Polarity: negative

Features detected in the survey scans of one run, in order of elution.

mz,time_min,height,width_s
172.958,6.64,5.6e4,8
599.021,6.64,4.9e4,3
334.059,6.66,2.1e5,27
266.999,6.66,6.8e4,66
163.080,6.69,6.5e4,23
191.029,6.69,6.3e4,11
159.015,6.69,4.9e4,47
380.065,6.71,3.3e5,41
163.019,6.71,9.8e4,12
191.013,6.71,7.3e4,9
129.014,6.71,6.1e4,9
199.023,6.71,5.1e4,20
191.089,6.71,4.7e4,12
250.057,6.71,4.7e4,21
465.051,6.74,1.3e5,22
479.069,6.74,8.2e4,34
379.059,6.74,8.0e4,44
162.970,6.74,5.9e4,9
352.070,6.74,5.8e4,20
777.102,6.74,5.1e4,17
491.084,6.74,4.7e4,12
171.042,6.74,4.2e4,17
333.063,6.76,5.7e4,25
841.157,6.76,4.3e4,14
453.051,6.79,5.8e4,30
407.046,6.79,5.6e4,54
243.013,6.79,4.8e4,20
116.072,6.81,4.8e5,8
306.065,6.81,3.9e5,15
317.033,6.81,1.6e5,33
306.052,6.81,1.5e5,26
72.993,6.81,1.3e5,20
809.129,6.81,7.1e4,26
443.069,6.81,7.1e4,15
353.054,6.81,7.1e4,32
129.015,6.81,6.6e4,20
621.077,6.81,6.4e4,15
451.055,6.81,4.9e4,11
808.131,6.81,4.8e4,20
424.580,6.84,5.6e4,8
